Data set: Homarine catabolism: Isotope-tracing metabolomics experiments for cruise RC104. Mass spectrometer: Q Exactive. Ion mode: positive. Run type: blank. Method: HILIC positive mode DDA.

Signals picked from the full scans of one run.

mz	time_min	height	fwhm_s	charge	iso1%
300.965	14.07	9.4e3	20	-	-
123.112	14.07	8.3e3	28	-	-
240.142	14.07	8.2e3	20	-	-
167.013	14.07	7.4e3	34	-	-
180.109	14.07	7.2e3	18	-	-
384.402	14.07	7.1e3	35	-	-
120.033	14.07	6.4e3	23	-	-
112.051	14.07	5.4e3	21	-	-
273.253	14.09	9.3e3	94	-	-
415.981	14.09	8.8e3	17	-	-
109.101	14.09	8.5e3	11	-	-
164.034	14.09	8.2e3	15	-	-
200.034	14.09	5.5e3	14	-	-
96.958	14.12	2.2e4	92	-	-
142.048	14.12	1.4e4	6	-	-
368.957	14.12	1.2e4	30	-	-
115.060	14.12	1.2e4	9	-	-
242.995	14.12	1.0e4	75	-	-
312.016	14.12	7.6e3	31	-	-
749.829	14.12	6.7e3	10	-	-
223.050	14.14	1.4e4	212	-	-
304.936	14.14	1.2e4	71	-	-
345.915	14.14	8.7e3	21	-	-
256.165	14.14	8.5e3	17	-	-
241.998	14.14	7.2e3	11	-	-
222.112	14.14	6.0e3	13	-	-
285.988	14.14	6.0e3	13	-	-
664.861	14.14	5.4e3	17	-	-
116.071	14.16	9.3e3	95	-	-
196.975	14.16	6.9e3	5	-	-
130.134	14.16	6.5e3	21	-	-
260.150	14.19	2.1e4	105	-	-
182.034	14.19	1.6e4	25	-	-
345.941	14.19	1.3e4	55	-	-
230.247	14.19	5.6e3	23	-	-
145.028	14.19	5.5e3	28	-	-
348.947	14.19	5.4e3	16	-	-
430.958	14.19	5.3e3	13	-	-
123.394	14.21	1.4e4	31	-	-
122.688	14.21	1.4e4	67	-	-
229.950	14.21	1.3e4	64	-	-
163.524	14.21	1.0e4	73	-	-
141.022	14.21	9.3e3	58	-	-
495.883	14.21	8.6e3	31	-	-
208.074	14.21	7.4e3	14	-	-
241.023	14.21	7.3e3	9	-	-
382.958	14.21	6.6e3	41	-	-
145.097	14.21	6.1e3	24	-	-
115.060	14.23	1.2e4	7	-	-
164.612	14.23	9.8e3	78	-	-
123.066	14.23	9.0e3	13	-	-
257.153	14.23	7.9e3	16	-	-
261.143	14.23	5.4e3	18	-	-
324.967	14.23	5.3e3	11	-	-
496.917	14.26	2.3e4	189	-	-
76.076	14.26	1.1e4	74	-	-
128.953	14.26	1.0e4	114	-	-
261.946	14.26	1.0e4	104	-	-
83.018	14.26	7.7e3	13	-	-
243.016	14.26	7.2e3	34	-	-
63.064	14.26	6.1e3	13	-	-
200.045	14.26	5.9e3	10	-	-
188.923	14.26	5.8e3	6	-	-
452.927	14.26	5.8e3	6	-	-
142.048	14.28	1.4e4	14	-	-
416.977	14.28	8.9e3	21	-	-
170.027	14.28	7.9e3	79	-	-
88.113	14.28	6.7e3	17	-	-
176.025	14.28	5.9e3	9	-	-
186.016	14.28	5.3e3	6	-	-
226.180	14.28	5.3e3	14	-	-
123.015	14.31	9.0e3	41	-	-
99.971	14.31	8.1e3	33	-	-
165.051	14.31	7.4e3	21	-	-
165.030	14.31	6.7e3	13	-	-
282.969	14.33	2.5e4	6	-	-
304.977	14.33	1.2e4	14	-	-
468.904	14.33	1.0e4	13	-	-
138.969	14.33	9.1e3	30	-	-
166.073	14.33	8.8e3	24	-	-
327.993	14.35	1.0e4	10	-	-
125.047	14.35	9.3e3	57	-	-
270.148	14.38	1.5e4	6	-	-
164.106	14.38	5.5e3	8	-	-
313.143	14.40	1.2e4	38	-	-
178.122	14.42	9.0e3	128	-	-
187.126	14.42	8.7e3	35	-	-
132.102	14.42	6.7e3	7	-	-
358.201	14.42	6.6e3	24	-	-
297.897	14.45	1.0e4	8	-	-
142.938	14.45	1.0e4	15	-	-
190.050	14.45	7.1e3	18	-	-
95.047	14.47	2.5e4	19	-	-
340.944	14.47	1.1e4	43	-	-
336.325	14.47	8.6e3	58	-	-
60.067	14.47	7.6e3	20	-	-
142.004	14.47	7.1e3	30	-	-
278.968	14.49	1.9e4	23	-	-
394.954	14.49	1.8e4	15	-	-
881.485	14.49	1.5e4	16	-	-
